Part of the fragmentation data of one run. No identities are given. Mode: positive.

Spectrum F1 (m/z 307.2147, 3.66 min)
MZ:111.0833, i:5
MZ:113.0619, i:6
MZ:121.0161, i:21
MZ:123.0822, i:3
MZ:135.1147, i:6
MZ:138.9893, i:3
MZ:139.0339, i:5
MZ:140.0721, i:5
MZ:149.1038, i:5
MZ:153.0014, i:12
MZ:155.0188, i:5
MZ:156.0262, i:5
MZ:163.1169, i:3
MZ:171.0132, i:34
MZ:172.0135, i:4
MZ:183.0665, i:7
MZ:212.8534, i:4
MZ:223.0935, i:4
MZ:223.1198, i:18
MZ:239.1159, i:13
MZ:241.1186, i:5
MZ:247.0133, i:5
MZ:283.0565, i:6
MZ:290.2101, i:7
MZ:303.2011, i:5
MZ:305.1952, i:4
MZ:305.2496, i:4
MZ:307.2129, i:100

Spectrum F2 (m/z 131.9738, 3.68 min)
MZ:86.0949, i:100

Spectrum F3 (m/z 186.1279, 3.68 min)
MZ:89.0396, i:2
MZ:95.0133, i:2
MZ:97.1068, i:3
MZ:99.0655, i:3
MZ:107.0546, i:4
MZ:127.0949, i:6
MZ:128.0958, i:2
MZ:145.1036, i:14
MZ:161.0990, i:3
MZ:163.1145, i:100
MZ:164.1157, i:27
MZ:181.1258, i:34
MZ:182.1322, i:6
MZ:183.1318, i:4
MZ:186.1308, i:90

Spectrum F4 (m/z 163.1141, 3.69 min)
MZ:93.0313, i:10
MZ:103.0600, i:13
MZ:139.9841, i:11
MZ:161.0969, i:13
MZ:163.1152, i:100

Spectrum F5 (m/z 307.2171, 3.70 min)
MZ:95.0458, i:19
MZ:97.0654, i:16
MZ:109.1031, i:18
MZ:137.0081, i:42
MZ:149.1344, i:18
MZ:150.0297, i:14
MZ:153.0062, i:20
MZ:155.0289, i:14
MZ:171.0141, i:100
MZ:172.0126, i:13
MZ:175.0363, i:12
MZ:183.0979, i:12
MZ:223.1196, i:63
MZ:239.1156, i:39
MZ:240.1105, i:13
MZ:251.0383, i:15
MZ:261.9831, i:15
MZ:267.2271, i:9
MZ:282.0180, i:10
MZ:283.0948, i:10
MZ:305.1934, i:15

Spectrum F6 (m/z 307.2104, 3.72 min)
MZ:97.0633, i:4
MZ:121.0185, i:4
MZ:136.0679, i:3
MZ:156.0145, i:3
MZ:171.0139, i:24
MZ:172.0208, i:6
MZ:200.1008, i:2
MZ:205.1112, i:3
MZ:221.1044, i:3
MZ:222.9626, i:3
MZ:223.1166, i:18
MZ:224.1197, i:6
MZ:225.0287, i:2
MZ:231.1360, i:3
MZ:232.0782, i:4
MZ:239.1118, i:12
MZ:240.1199, i:8
MZ:249.0089, i:3
MZ:265.0741, i:4
MZ:283.9482, i:2
MZ:289.1269, i:2
MZ:289.1978, i:3
MZ:291.1022, i:3
MZ:293.2032, i:3
MZ:305.2474, i:3
MZ:307.2124, i:100

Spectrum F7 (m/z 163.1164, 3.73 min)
MZ:134.9795, i:4
MZ:136.8580, i:9
MZ:139.9839, i:8
MZ:145.1005, i:12
MZ:152.9861, i:5
MZ:163.1146, i:100

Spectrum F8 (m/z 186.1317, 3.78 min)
MZ:99.0615, i:3
MZ:107.0520, i:3
MZ:127.0947, i:5
MZ:135.0833, i:3
MZ:145.1029, i:10
MZ:163.1135, i:100
MZ:164.1156, i:14
MZ:165.1150, i:3
MZ:181.1252, i:35
MZ:182.1250, i:4
MZ:186.1302, i:77

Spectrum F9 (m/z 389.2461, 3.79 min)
MZ:115.0827, i:4
MZ:203.9159, i:14
MZ:219.1157, i:19
MZ:239.2395, i:7
MZ:250.1598, i:6
MZ:289.0795, i:14
MZ:292.0479, i:7
MZ:304.1232, i:22
MZ:344.0657, i:18
MZ:355.2493, i:21
MZ:356.2274, i:18
MZ:363.0407, i:5
MZ:371.2220, i:10
MZ:389.2509, i:100

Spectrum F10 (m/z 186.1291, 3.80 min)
MZ:79.0202, i:3
MZ:93.0351, i:3
MZ:117.0720, i:2
MZ:127.0950, i:6
MZ:145.1046, i:14
MZ:163.1148, i:100
MZ:164.1140, i:10
MZ:181.1260, i:32
MZ:182.1277, i:6
MZ:186.1308, i:74

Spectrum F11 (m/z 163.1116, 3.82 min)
MZ:106.0284, i:8
MZ:127.0984, i:7
MZ:135.0434, i:8
MZ:163.1156, i:100

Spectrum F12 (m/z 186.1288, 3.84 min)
MZ:79.0217, i:3
MZ:99.0614, i:2
MZ:127.0947, i:9
MZ:145.1027, i:12
MZ:163.1145, i:100
MZ:164.1186, i:11
MZ:181.1247, i:35
MZ:182.1286, i:5
MZ:186.1306, i:67

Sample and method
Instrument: maXis
Study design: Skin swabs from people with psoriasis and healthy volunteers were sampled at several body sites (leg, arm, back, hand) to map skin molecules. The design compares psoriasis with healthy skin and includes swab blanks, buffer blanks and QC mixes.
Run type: blank
Project: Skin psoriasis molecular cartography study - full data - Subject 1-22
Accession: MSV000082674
